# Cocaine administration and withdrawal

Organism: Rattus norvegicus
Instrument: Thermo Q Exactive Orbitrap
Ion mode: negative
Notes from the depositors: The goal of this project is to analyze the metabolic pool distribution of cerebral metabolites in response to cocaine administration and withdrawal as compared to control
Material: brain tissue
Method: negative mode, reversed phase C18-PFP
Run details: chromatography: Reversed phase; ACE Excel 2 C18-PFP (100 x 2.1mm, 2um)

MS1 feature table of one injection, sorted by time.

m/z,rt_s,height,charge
217.1,99,8.1e3,-
250.1,99,7.7e3,-
256.2,99,6.1e3,-
187.1,99,6.0e3,-
419.2,99,1.3e4,-
436.2,99,1.3e4,-
677.3,99,1.2e4,1
454.1,99,1.0e4,1
245.0,99,9.8e3,-
325.2,99,7.5e3,-
591.0,99,6.4e3,-
445.2,99,6.0e3,-
158.1,100,2.3e4,1
452.2,100,1.1e4,-
542.3,100,6.6e3,-
619.1,100,2.2e4,1
316.1,100,2.0e4,-
137.0,100,1.3e4,-
442.2,100,7.9e3,-
358.1,100,7.5e3,-
317.1,100,7.5e3,-
485.0,101,3.1e4,1
164.1,101,2.4e4,-
549.0,101,1.3e4,1
484.3,101,1.2e4,-
488.2,101,7.6e3,-
209.3,101,7.0e3,-
764.1,101,6.1e3,1
300.2,101,6.1e3,-
244.2,101,6.0e3,-
192.1,101,3.0e4,1
437.3,101,1.3e4,1
544.2,101,1.3e4,1
421.0,101,1.2e4,1
955.6,101,8.9e3,-
475.2,102,2.1e4,1
269.0,102,1.2e4,1
175.1,102,1.0e4,-
466.2,102,6.3e3,-
174.0,102,6.1e3,-
350.2,102,6.1e3,-
250.1,102,3.1e4,-
400.2,102,2.8e4,-
259.1,102,2.8e4,1
635.3,102,1.5e4,1
460.9,102,8.4e3,1
266.1,102,7.0e3,-
227.1,103,2.1e4,-
573.9,103,6.7e3,-
395.1,103,5.9e3,-
565.0,103,5.8e3,-
160.1,103,1.9e4,-
412.0,103,7.2e3,-
229.2,103,7.0e3,-
467.1,103,7.0e3,-
761.2,103,6.3e3,1
684.0,104,1.1e4,-
554.0,104,5.8e3,-
238.0,104,3.9e4,1
257.2,104,3.0e4,-
256.3,104,1.4e4,-
125.0,104,1.0e4,-
281.2,104,9.3e3,-
454.2,104,7.3e3,-
263.1,104,7.1e3,-
626.9,104,6.0e3,-
258.2,104,2.2e4,-
854.2,104,1.5e4,1
388.2,104,7.5e3,-
400.2,105,2.7e4,1
288.1,105,7.6e3,-
221.1,105,5.9e3,-
549.3,105,1.3e4,-
469.2,105,1.2e4,1
362.2,105,1.1e4,1
411.2,105,1.0e4,-
468.1,105,8.0e3,-
508.0,105,5.8e3,-
383.2,106,2.5e4,1
131.1,106,1.4e4,-
562.2,106,9.9e3,1
696.0,106,6.9e3,1
365.1,107,7.5e3,-
542.0,107,1.7e4,1
544.0,107,8.1e3,-
187.2,107,7.1e3,-
252.1,108,3.3e4,1
545.0,108,1.3e4,1
300.9,108,6.3e3,-
458.2,108,1.8e4,-
739.1,108,1.1e4,1
352.2,108,8.2e3,-
686.4,108,6.8e3,-
685.2,108,6.3e3,-
200.2,108,6.3e3,-
202.1,109,3.6e4,1
661.8,109,3.2e4,1
684.3,109,1.2e4,1
751.1,109,9.1e3,1
467.1,109,7.9e3,-
979.0,109,6.4e3,-
978.0,109,6.0e3,-
607.2,109,3.5e4,1
902.0,109,1.9e4,-
130.1,109,1.7e4,-
593.3,109,1.5e4,1
190.1,109,1.2e4,1
600.0,109,8.1e3,-
638.2,109,6.3e3,-
522.2,109,6.1e3,-
661.2,109,6.0e3,-
900.0,110,3.3e4,1
395.1,110,2.6e4,1
609.3,110,2.5e4,1
390.1,110,1.6e4,1
705.1,110,8.1e3,-
971.2,110,8.0e3,-
923.4,110,7.8e3,1
939.9,110,7.4e3,-
623.1,110,6.7e3,1
922.2,110,6.4e3,-
712.2,110,9.6e3,-
419.2,110,1.3e4,1
153.1,110,1.0e4,1
526.0,110,8.2e3,-
444.2,111,8.0e3,1
187.1,111,7.2e3,-
240.1,111,1.4e4,-
443.3,111,1.4e4,-
759.1,111,1.0e4,-
454.2,112,2.9e4,1
436.2,112,2.8e4,1
341.1,112,1.1e4,-
270.1,112,9.4e3,-
386.2,112,8.0e3,-
304.1,112,6.0e3,1
284.2,112,5.8e3,-
352.0,113,2.2e4,1
286.1,113,7.5e3,-
272.1,113,7.9e3,-
381.3,113,6.3e3,-
356.0,114,1.3e4,-
542.0,114,7.6e3,1
499.2,114,1.4e4,1
284.9,114,9.1e3,-
241.1,114,8.2e3,-
551.2,115,1.9e4,1
526.3,115,1.8e4,1
331.2,115,1.8e4,-
332.2,115,8.6e3,-
491.2,115,5.8e3,-
219.3,115,1.1e4,-
315.2,115,8.6e3,-
239.1,115,8.6e3,-
218.1,116,2.6e4,-
521.3,116,2.3e4,1
215.1,116,2.3e4,-
596.3,116,1.1e4,1
231.2,116,1.0e4,-
541.5,116,9.7e3,-
617.4,116,9.3e3,1
344.2,116,8.6e3,-
523.3,116,8.0e3,-
560.2,116,7.9e3,-
359.2,116,7.8e3,-
272.1,116,6.5e3,-
366.2,116,6.0e3,-
345.0,116,3.4e4,1
715.3,116,3.0e4,-
245.1,116,2.2e4,-
187.2,116,1.9e4,-
240.1,116,1.4e4,-
367.3,116,1.4e4,-
385.2,116,1.2e4,-
744.1,116,1.2e4,-
940.5,116,1.0e4,-
170.2,116,9.6e3,-
413.1,116,9.4e3,-
154.1,116,9.3e3,-
362.1,116,7.5e3,1
415.2,116,7.3e3,-
259.1,116,7.0e3,-
476.2,116,6.7e3,-
298.3,116,6.6e3,-
314.2,116,8.7e3,-
842.4,116,7.5e3,-
707.3,116,7.0e3,1
377.1,116,6.6e3,-
235.1,116,6.4e3,-
254.0,116,6.0e3,-
383.2,116,5.9e3,-
228.2,116,5.7e3,-
369.2,117,3.3e4,1
563.1,117,1.1e4,1
524.3,117,8.7e3,-
736.1,117,8.3e3,1
210.1,117,8.0e3,-
326.2,117,7.9e3,-
438.2,117,7.8e3,-
375.1,117,7.6e3,-
699.2,117,6.9e3,-
497.2,117,6.7e3,-
548.5,117,6.2e3,-
711.2,117,5.8e3,-
293.1,117,2.7e4,1
328.4,117,2.6e4,-
684.1,117,2.1e4,1
322.2,117,1.7e4,-
691.3,117,1.1e4,1
308.2,117,1.0e4,-
721.1,117,7.0e3,-
417.2,117,6.6e3,-
516.3,118,3.1e4,-
351.2,118,2.1e4,-
517.4,118,1.8e4,1
536.1,118,1.5e4,1
147.1,118,1.3e4,-
459.2,118,1.1e4,1
675.3,118,1.1e4,-
861.8,118,1.0e4,1
862.4,118,1.0e4,-
335.2,118,9.9e3,-
205.0,118,9.6e3,1
194.0,118,7.8e3,-
532.3,118,7.3e3,-
192.1,118,7.2e3,-
598.1,118,7.2e3,-
349.1,118,7.1e3,-
389.1,118,6.8e3,-
719.1,118,6.5e3,-
418.2,118,6.0e3,-
712.2,118,5.9e3,1
339.1,118,5.7e3,-
258.2,118,1.1e4,-
355.2,118,8.1e3,-
388.2,118,7.2e3,-
264.1,118,6.6e3,-
242.1,118,6.3e3,-
402.1,118,5.8e3,-
358.2,119,2.7e4,-
279.1,119,9.5e3,1
387.1,119,9.5e3,-
653.2,119,8.0e3,1
606.2,119,6.9e3,1
409.2,119,5.9e3,-
222.0,119,3.5e4,1
489.1,119,1.2e4,1
431.2,119,1.1e4,1
430.2,119,9.1e3,-
285.1,119,7.0e3,-
350.2,119,5.9e3,-
871.1,119,5.7e3,-
304.1,120,3.4e4,1
134.0,120,1.9e4,-
541.3,120,7.6e3,-
361.2,120,7.1e3,-
775.4,120,7.0e3,1
300.2,120,5.8e3,-
283.1,121,1.1e4,-
651.4,121,7.3e3,-
410.2,121,7.2e3,-
694.6,121,2.9e4,1
477.2,121,1.2e4,1
681.3,121,1.0e4,-
725.0,121,8.6e3,1
716.4,121,8.4e3,-
717.3,121,6.4e3,-
194.1,121,2.6e4,1
592.2,121,1.8e4,1
705.5,121,7.2e3,1
251.1,122,1.1e4,1
680.3,122,2.4e4,-
590.2,122,1.3e4,1
313.1,123,3.5e4,1
178.1,123,1.4e4,-
810.2,123,2.2e4,1
311.2,123,1.5e4,-
175.1,123,1.1e4,-
174.0,123,7.0e3,-
373.2,123,6.4e3,1
312.2,123,5.9e3,-
173.0,124,1.9e4,-
411.1,124,1.8e4,1
179.1,124,1.3e4,-
430.2,124,9.4e3,-
485.4,124,7.6e3,-
425.3,124,7.5e3,1
754.1,124,3.4e4,1
616.2,124,1.1e4,-
930.1,124,1.0e4,1
564.0,124,5.8e3,1
540.3,125,1.8e4,1
776.4,125,1.6e4,-
680.3,125,3.2e4,1
182.1,125,2.4e4,-
138.0,125,7.0e3,-
549.2,126,3.7e4,1
315.2,126,1.8e4,1
766.1,126,1.2e4,1
129.0,126,1.1e4,-
502.0,126,1.0e4,1
571.2,126,7.8e3,1
420.3,126,6.8e3,-
217.1,126,6.5e3,-
855.2,126,6.0e3,-
395.2,126,2.2e4,-
434.1,126,1.0e4,1
722.0,126,7.3e3,-
267.2,126,6.2e3,-
446.2,126,6.0e3,-
221.1,127,6.9e3,-
201.1,127,6.9e3,-
584.1,127,6.1e3,-
399.1,127,9.4e3,-
488.2,127,9.2e3,1
165.1,128,3.6e4,1
864.0,128,2.9e4,1
376.9,128,2.9e4,-
260.2,128,2.2e4,-
236.1,128,1.8e4,-
677.2,128,1.8e4,1
537.1,128,1.7e4,1
164.2,128,1.1e4,-
348.0,128,8.5e3,-
725.9,128,8.2e3,-
539.1,128,7.4e3,-
886.0,128,7.2e3,1
728.1,128,6.4e3,1
675.2,128,2.4e4,1
845.2,128,1.2e4,-
424.1,128,9.2e3,-
615.0,128,7.7e3,-
212.1,128,7.7e3,-
398.7,128,7.6e3,-
449.1,128,5.9e3,-
545.0,129,3.5e4,1
845.0,129,3.1e4,1
576.3,129,2.3e4,1
288.2,129,1.7e4,-
707.2,129,1.3e4,1
616.2,129,7.6e3,-
867.2,129,6.7e3,1
527.1,129,5.9e3,-
807.2,129,5.7e3,-
735.1,129,2.5e4,1
897.2,129,1.0e4,-
645.0,129,3.5e4,1
737.3,129,1.9e4,1
598.1,129,1.5e4,1
558.1,129,1.0e4,-
752.0,130,3.5e4,1
772.8,130,2.7e4,-
392.0,130,2.2e4,1
874.4,130,1.8e4,-
794.9,130,1.5e4,-
454.2,130,1.3e4,-
587.3,130,1.1e4,-
394.2,130,8.2e3,-
810.4,130,6.4e3,-
775.0,130,5.7e3,1
943.8,130,3.4e4,1
796.0,130,3.2e4,-
797.0,130,2.6e4,1
751.4,130,1.9e4,-
721.3,130,1.9e4,-
726.9,130,1.6e4,-
608.2,130,1.4e4,-
761.1,130,8.9e3,1
668.0,130,8.2e3,-
524.2,130,7.8e3,-
688.2,130,7.1e3,1
693.4,130,6.7e3,-
922.8,130,6.5e3,-
956.4,130,6.2e3,-
603.8,131,3.2e4,-
647.3,131,1.9e4,-
588.2,131,1.7e4,-
275.2,131,1.5e4,-
827.5,131,1.4e4,-
306.2,131,8.8e3,-
231.2,131,8.2e3,1
671.1,131,7.5e3,1
626.4,131,7.5e3,-
455.2,131,7.0e3,-
256.3,131,6.7e3,-
628.8,131,6.3e3,-
687.3,131,6.2e3,-
559.9,131,3.3e4,-
731.3,131,2.8e4,1
253.1,131,1.9e4,-
625.8,131,1.8e4,-
254.0,131,1.7e4,-
854.3,131,1.5e4,1
879.4,131,9.3e3,-
438.2,131,8.7e3,-
335.2,131,8.7e3,-
314.2,131,8.5e3,-
327.2,131,8.3e3,-
692.2,131,8.2e3,-
522.4,131,7.2e3,-
